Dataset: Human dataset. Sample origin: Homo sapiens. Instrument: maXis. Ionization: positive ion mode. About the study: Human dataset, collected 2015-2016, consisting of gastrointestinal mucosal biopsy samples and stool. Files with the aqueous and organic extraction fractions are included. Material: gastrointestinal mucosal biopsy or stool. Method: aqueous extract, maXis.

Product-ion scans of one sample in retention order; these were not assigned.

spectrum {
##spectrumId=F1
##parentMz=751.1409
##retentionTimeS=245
m=110.0723 h=42; m=127.0884 h=37; m=129.0516 h=47; m=129.1008 h=100; m=136.0759 h=46; m=155.0819 h=58; m=171.1119 h=43; m=173.0724 h=29; m=272.1649 h=36; m=322.1351 h=36
m=323.1686 h=36; m=324.1555 h=38; m=330.7148 h=35; m=341.1886 h=28; m=375.2025 h=40; m=378.1960 h=39; m=393.2078 h=55; m=428.7194 h=39; m=492.2804 h=88; m=493.2762 h=30
m=601.3105 h=29; m=658.3386 h=39
}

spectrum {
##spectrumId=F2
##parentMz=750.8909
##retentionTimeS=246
m=129.1021 h=100; m=136.0750 h=27; m=155.0809 h=34; m=173.1285 h=29; m=183.1472 h=18; m=201.1236 h=27; m=230.1507 h=23; m=250.1167 h=23; m=268.1295 h=24; m=295.1683 h=20
m=312.1549 h=30; m=330.7087 h=20; m=393.2120 h=20; m=401.1771 h=18; m=474.2667 h=25; m=492.2786 h=51; m=519.7698 h=20; m=547.2850 h=20; m=622.0259 h=19; m=729.9311 h=24
m=740.3869 h=31; m=741.3958 h=19
}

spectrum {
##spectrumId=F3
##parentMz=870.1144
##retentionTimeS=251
m=155.0788 h=21; m=169.1327 h=46; m=175.1185 h=17; m=197.1272 h=100; m=198.1289 h=19; m=201.0692 h=17; m=245.0832 h=30; m=296.1958 h=32; m=297.1891 h=18; m=378.1990 h=34
m=385.2084 h=18; m=386.1700 h=17; m=419.1848 h=16; m=427.1660 h=25; m=462.2724 h=20; m=547.2901 h=27; m=585.2742 h=19; m=646.3546 h=41; m=647.3556 h=21; m=712.3516 h=19
m=755.3912 h=27; m=756.3948 h=21
}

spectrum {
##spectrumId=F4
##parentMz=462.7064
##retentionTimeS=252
m=110.0702 h=67; m=111.0717 h=19; m=118.0679 h=18; m=119.0505 h=51; m=120.0798 h=98; m=129.1012 h=18; m=136.0753 h=91; m=137.0755 h=29; m=138.0663 h=32; m=178.0584 h=19
m=181.1048 h=31; m=191.0672 h=18; m=193.1058 h=19; m=197.1261 h=28; m=253.0920 h=100; m=254.0923 h=19; m=285.0779 h=19; m=341.2248 h=19; m=355.1443 h=20; m=364.1221 h=47
m=365.1367 h=24; m=382.1327 h=43
}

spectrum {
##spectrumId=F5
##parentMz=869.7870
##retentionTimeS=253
m=142.8604 h=17; m=169.1330 h=28; m=197.1276 h=100; m=230.1504 h=23; m=272.1130 h=18; m=273.1370 h=18; m=286.1431 h=22; m=296.1960 h=37; m=297.2061 h=31; m=325.1633 h=19
m=381.6950 h=18; m=434.2473 h=17; m=459.4689 h=18; m=517.5729 h=20; m=547.2791 h=21; m=562.2262 h=17; m=613.3248 h=19; m=642.3559 h=31; m=660.3681 h=21; m=713.3405 h=17
m=741.3854 h=17; m=836.7710 h=19
}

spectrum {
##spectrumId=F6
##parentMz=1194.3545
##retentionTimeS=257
m=156.0742 h=54; m=226.1175 h=36; m=313.1486 h=42; m=323.1806 h=34; m=356.1374 h=100; m=380.1411 h=42; m=420.2224 h=53; m=452.2100 h=39; m=456.7148 h=86; m=485.1818 h=38
m=549.2663 h=39; m=606.3260 h=39; m=662.3474 h=64; m=735.3809 h=32; m=910.4518 h=92; m=910.9570 h=79; m=911.9656 h=33; m=912.4190 h=86; m=912.4975 h=35; m=913.4278 h=69
m=1011.4923 h=34; m=1194.3514 h=99
}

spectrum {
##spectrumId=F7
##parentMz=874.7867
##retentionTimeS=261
m=129.1044 h=13; m=155.0850 h=21; m=167.0960 h=12; m=169.1332 h=45; m=197.1266 h=100; m=198.1322 h=20; m=227.1003 h=24; m=230.1456 h=21; m=262.1557 h=13; m=278.1863 h=15
m=290.1738 h=13; m=296.1934 h=20; m=318.1425 h=31; m=374.1867 h=16; m=547.2767 h=19; m=620.8276 h=33; m=642.3589 h=19; m=660.3693 h=15; m=661.3702 h=14; m=755.3937 h=20
m=756.3954 h=21; m=856.4365 h=18
}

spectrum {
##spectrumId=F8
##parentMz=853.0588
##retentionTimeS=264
m=104.0522 h=42; m=185.0913 h=21; m=230.1142 h=20; m=235.0551 h=18; m=238.1179 h=29; m=256.1291 h=28; m=258.0892 h=24; m=292.0768 h=62; m=305.0966 h=66; m=339.1659 h=22
m=374.1201 h=18; m=402.2426 h=29; m=408.1070 h=37; m=431.1396 h=52; m=465.1284 h=100; m=466.1305 h=29; m=467.1242 h=22; m=467.2248 h=17; m=485.2306 h=34; m=536.1638 h=29
m=588.3049 h=19; m=768.8922 h=31
}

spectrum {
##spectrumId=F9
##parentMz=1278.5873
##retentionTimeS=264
m=175.1168 h=63; m=204.0828 h=36; m=238.1155 h=27; m=274.1805 h=29; m=305.0970 h=56; m=357.1767 h=50; m=402.2469 h=51; m=403.2509 h=39; m=431.1422 h=43; m=457.2329 h=37
m=465.1254 h=100; m=466.1299 h=42; m=467.1350 h=28; m=467.2275 h=38; m=485.2336 h=55; m=517.2677 h=40; m=536.1625 h=51; m=588.3088 h=36; m=918.9478 h=32; m=1010.9980 h=34
m=1012.0024 h=35; m=1278.5878 h=57
}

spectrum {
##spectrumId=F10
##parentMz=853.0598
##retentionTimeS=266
m=98.0582 h=25; m=104.0526 h=27; m=110.0692 h=38; m=159.0772 h=24; m=238.1176 h=38; m=256.1276 h=29; m=258.0878 h=26; m=292.0823 h=29; m=305.0981 h=33; m=339.1665 h=72
m=357.1721 h=32; m=408.1072 h=47; m=431.1407 h=32; m=450.1944 h=28; m=465.1296 h=100; m=485.2345 h=24; m=517.2700 h=24; m=536.1657 h=38; m=588.3050 h=34; m=674.3354 h=27
m=674.6718 h=30; m=768.8809 h=25
}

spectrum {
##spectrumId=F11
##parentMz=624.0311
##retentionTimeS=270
m=289.9422 h=1; m=331.9527 h=2; m=351.9587 h=2; m=393.9700 h=3; m=413.9760 h=2; m=415.9703 h=2; m=455.9867 h=3; m=457.9801 h=1; m=475.9913 h=3; m=477.9876 h=5
m=540.0045 h=13; m=541.0065 h=2; m=558.0148 h=4; m=622.0288 h=100; m=624.0335 h=2
}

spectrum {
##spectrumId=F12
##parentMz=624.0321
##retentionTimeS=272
m=331.9530 h=2; m=351.9589 h=1; m=393.9702 h=3; m=413.9758 h=2; m=415.9700 h=2; m=455.9864 h=2; m=457.9814 h=1; m=475.9922 h=3; m=477.9882 h=5; m=540.0048 h=12
m=541.0072 h=1; m=558.0168 h=5; m=622.0289 h=100; m=624.0325 h=2
}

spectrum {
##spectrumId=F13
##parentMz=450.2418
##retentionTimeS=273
m=110.0704 h=19; m=113.0763 h=13; m=120.0792 h=51; m=121.0865 h=18; m=133.0861 h=19; m=141.0014 h=13; m=166.0637 h=19; m=167.0950 h=13; m=172.0466 h=13; m=177.1109 h=27
m=178.8949 h=13; m=203.0675 h=15; m=207.0954 h=14; m=238.1020 h=15; m=260.0854 h=18; m=260.2046 h=15; m=277.1198 h=15; m=337.1795 h=15; m=396.1909 h=13; m=409.2025 h=14
m=425.2190 h=14; m=450.2422 h=100
}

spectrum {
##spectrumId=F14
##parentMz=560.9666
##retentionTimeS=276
m=110.0702 h=22; m=129.1008 h=19; m=138.0617 h=13; m=146.0580 h=69; m=159.0912 h=24; m=166.0607 h=26; m=176.1248 h=12; m=188.0699 h=100; m=189.0724 h=14; m=205.0937 h=12
m=209.1409 h=21; m=218.1404 h=12; m=223.1564 h=15; m=226.1534 h=22; m=229.1202 h=14; m=237.1335 h=33; m=251.1428 h=15; m=295.0681 h=12; m=318.1758 h=14; m=373.1669 h=14
m=451.2673 h=14; m=532.8100 h=13
}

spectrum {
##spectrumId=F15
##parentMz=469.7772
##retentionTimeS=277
m=54.9500 h=26; m=102.0687 h=29; m=124.0801 h=25; m=133.0871 h=100; m=144.0796 h=33; m=152.0552 h=26; m=166.0944 h=27; m=171.1171 h=25; m=177.1120 h=85; m=178.1168 h=31
m=188.1043 h=38; m=207.0522 h=27; m=219.1073 h=27; m=227.0128 h=26; m=233.0677 h=38; m=258.9311 h=28; m=312.8971 h=39; m=322.1308 h=25; m=331.1781 h=26; m=357.2324 h=25
m=372.8958 h=25; m=447.7296 h=25
}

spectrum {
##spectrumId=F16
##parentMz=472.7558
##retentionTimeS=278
m=131.0027 h=28; m=133.0892 h=47; m=137.0569 h=25; m=139.1194 h=26; m=144.0802 h=32; m=155.0658 h=25; m=166.0893 h=29; m=176.9832 h=30; m=177.1102 h=90; m=181.0095 h=25
m=209.9197 h=27; m=231.1647 h=26; m=253.0792 h=27; m=285.0881 h=26; m=313.2031 h=24; m=317.2121 h=24; m=386.0686 h=27; m=391.1744 h=27; m=411.8002 h=25; m=469.7473 h=28
m=471.2528 h=28; m=472.7594 h=100
}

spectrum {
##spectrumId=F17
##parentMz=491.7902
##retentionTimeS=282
m=110.0748 h=28; m=131.0664 h=30; m=133.0239 h=29; m=133.0843 h=100; m=135.0490 h=30; m=144.0777 h=98; m=168.9812 h=27; m=177.1110 h=57; m=199.1240 h=32; m=205.0921 h=26
m=218.1022 h=30; m=221.1629 h=31; m=228.1043 h=26; m=240.1076 h=28; m=313.2034 h=53; m=327.1088 h=33; m=332.9334 h=33; m=335.9397 h=27; m=408.9733 h=28; m=416.7076 h=29
m=420.2371 h=29; m=460.8717 h=28
}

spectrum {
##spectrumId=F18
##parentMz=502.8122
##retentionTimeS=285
m=102.0681 h=26; m=111.0750 h=6; m=122.0646 h=10; m=124.0812 h=23; m=131.0709 h=8; m=133.0849 h=100; m=133.1123 h=6; m=134.0882 h=15; m=142.0869 h=6; m=144.0761 h=25
m=146.0941 h=17; m=155.0992 h=16; m=166.0897 h=6; m=177.1110 h=31; m=178.1151 h=18; m=199.0934 h=8; m=221.1431 h=9; m=230.9079 h=8; m=239.1452 h=9; m=265.1671 h=11
m=385.2176 h=6; m=501.2706 h=11
}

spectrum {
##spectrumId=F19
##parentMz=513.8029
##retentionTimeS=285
m=124.0794 h=13; m=133.0851 h=100; m=134.0894 h=13; m=142.0324 h=11; m=144.0753 h=41; m=155.0992 h=15; m=166.0917 h=44; m=177.1107 h=77; m=178.1138 h=9; m=188.1014 h=11
m=199.0906 h=11; m=202.1253 h=9; m=210.1127 h=15; m=221.1385 h=21; m=240.1137 h=13; m=265.1636 h=11; m=277.0934 h=8; m=321.1184 h=9; m=331.1701 h=12; m=350.1783 h=10
m=391.1940 h=12; m=491.2568 h=10
}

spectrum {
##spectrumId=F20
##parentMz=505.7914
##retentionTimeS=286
m=79.1144 h=10; m=102.0654 h=11; m=105.0726 h=12; m=124.0806 h=29; m=131.0778 h=11; m=133.0850 h=100; m=144.0764 h=30; m=155.1005 h=16; m=166.0898 h=21; m=177.1126 h=54
m=178.1115 h=15; m=186.0911 h=12; m=188.1113 h=10; m=221.1396 h=13; m=243.1159 h=12; m=305.1551 h=11; m=348.9273 h=11; m=372.8882 h=11; m=417.2272 h=10; m=435.2198 h=12
m=479.2495 h=11; m=480.2398 h=13
}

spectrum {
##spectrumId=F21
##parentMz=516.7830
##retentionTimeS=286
m=131.0846 h=5; m=133.0853 h=20; m=144.0776 h=13; m=144.0985 h=4; m=166.0892 h=10; m=167.0848 h=4; m=176.9885 h=4; m=177.1107 h=11; m=178.1178 h=7; m=187.1039 h=6
m=189.1050 h=4; m=204.0885 h=5; m=240.1077 h=4; m=280.1392 h=4; m=391.2688 h=4; m=414.9444 h=4; m=479.2484 h=4; m=513.1727 h=4; m=513.7718 h=10; m=514.2816 h=7
m=514.7683 h=6; m=516.7825 h=100
}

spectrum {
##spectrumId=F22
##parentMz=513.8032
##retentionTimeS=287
m=102.0666 h=23; m=117.0893 h=34; m=129.1075 h=31; m=133.0859 h=100; m=134.0866 h=22; m=134.9243 h=18; m=139.0504 h=18; m=143.1218 h=20; m=144.0769 h=52; m=160.0810 h=24
m=166.0901 h=34; m=177.1102 h=81; m=219.1250 h=18; m=221.1386 h=30; m=229.0660 h=22; m=233.0671 h=41; m=271.1315 h=19; m=321.1326 h=25; m=372.0326 h=20; m=394.2232 h=19
m=410.2244 h=20; m=490.2580 h=19
}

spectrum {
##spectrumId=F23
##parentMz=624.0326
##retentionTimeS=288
m=331.9512 h=2; m=351.9589 h=1; m=393.9696 h=3; m=413.9745 h=2; m=415.9706 h=2; m=455.9855 h=2; m=475.9915 h=3; m=477.9875 h=5; m=540.0040 h=11; m=541.0062 h=1
m=558.0145 h=4; m=622.0284 h=100; m=624.0321 h=2
}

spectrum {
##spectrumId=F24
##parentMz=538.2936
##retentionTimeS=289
m=133.0848 h=10; m=133.1073 h=2; m=134.0927 h=2; m=144.0763 h=4; m=166.0875 h=8; m=177.1121 h=11; m=178.1128 h=3; m=188.1027 h=2; m=199.0921 h=2; m=221.1388 h=3
m=222.1490 h=2; m=262.1260 h=4; m=277.0945 h=2; m=287.1436 h=2; m=305.1566 h=2; m=375.1883 h=2; m=435.2150 h=2; m=508.2878 h=2; m=535.2841 h=4; m=535.7847 h=8
m=536.2953 h=3; m=538.2942 h=100
}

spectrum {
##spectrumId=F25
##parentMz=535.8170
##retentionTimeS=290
m=89.0574 h=13; m=102.0686 h=11; m=122.0620 h=9; m=124.0818 h=9; m=131.0703 h=9; m=133.0861 h=100; m=144.0759 h=47; m=155.0961 h=9; m=166.0885 h=30; m=177.1126 h=76
m=178.1152 h=11; m=188.1016 h=20; m=196.0906 h=12; m=199.1238 h=7; m=218.1058 h=7; m=221.1386 h=15; m=233.0670 h=11; m=240.1081 h=8; m=277.0955 h=11; m=365.1532 h=7
m=419.2281 h=12; m=463.2502 h=11
}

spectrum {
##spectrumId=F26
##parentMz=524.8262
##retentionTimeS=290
m=102.0660 h=20; m=110.0676 h=5; m=112.0872 h=5; m=123.9385 h=7; m=124.0803 h=19; m=131.0708 h=8; m=133.0848 h=100; m=144.0767 h=21; m=146.0982 h=6; m=161.0019 h=6
m=166.0895 h=8; m=175.0943 h=7; m=177.1106 h=60; m=221.1391 h=13; m=225.0972 h=5; m=241.1283 h=6; m=265.1610 h=6; m=287.1453 h=7; m=340.8799 h=5; m=375.1966 h=10
m=375.2449 h=6; m=419.2171 h=6
}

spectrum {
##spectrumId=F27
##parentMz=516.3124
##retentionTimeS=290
m=102.0655 h=48; m=103.0712 h=15; m=115.0741 h=14; m=124.0818 h=31; m=129.1008 h=13; m=131.0679 h=18; m=133.0854 h=100; m=146.0930 h=28; m=152.0578 h=13; m=155.0973 h=16
m=177.1116 h=40; m=190.0137 h=13; m=201.1319 h=14; m=214.1136 h=18; m=253.0949 h=13; m=274.1037 h=13; m=341.1755 h=15; m=376.1581 h=13; m=391.0881 h=14; m=391.2886 h=14
m=439.3114 h=13; m=491.2755 h=14
}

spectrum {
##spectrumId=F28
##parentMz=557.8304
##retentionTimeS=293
m=102.0672 h=9; m=124.0814 h=10; m=131.0689 h=12; m=133.0854 h=100; m=134.0883 h=10; m=144.0762 h=49; m=155.0985 h=10; m=166.0891 h=39; m=175.0958 h=7; m=177.1120 h=60
m=188.1016 h=20; m=199.1250 h=9; m=210.1170 h=7; m=218.0968 h=6; m=221.1380 h=27; m=261.1330 h=6; m=287.1444 h=9; m=309.1864 h=6; m=375.1981 h=8; m=479.2463 h=6
m=507.2748 h=8; m=523.2686 h=6
}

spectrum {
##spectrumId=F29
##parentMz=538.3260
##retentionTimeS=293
m=69.9397 h=3; m=95.0523 h=4; m=102.0675 h=40; m=111.0712 h=9; m=115.0806 h=4; m=124.0797 h=23; m=133.0851 h=100; m=134.0885 h=9; m=142.0894 h=6; m=145.0882 h=3
m=146.0929 h=16; m=151.0941 h=4; m=152.0590 h=4; m=155.0970 h=28; m=161.1153 h=3; m=164.1031 h=3; m=175.0938 h=4; m=177.1117 h=48; m=185.0975 h=4; m=221.1431 h=7
m=377.2154 h=3; m=459.2776 h=3
}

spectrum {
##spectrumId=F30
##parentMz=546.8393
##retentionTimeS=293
m=89.0572 h=8; m=102.0669 h=34; m=124.0798 h=14; m=131.0718 h=6; m=133.0859 h=100; m=144.0757 h=40; m=146.0914 h=17; m=155.0983 h=20; m=166.0859 h=13; m=175.0945 h=9
m=177.1112 h=76; m=178.1105 h=6; m=199.1257 h=7; m=221.1380 h=12; m=239.1492 h=6; m=243.1225 h=5; m=265.1649 h=8; m=287.1508 h=11; m=309.1902 h=5; m=347.1685 h=6
m=419.2238 h=6; m=435.2217 h=5
}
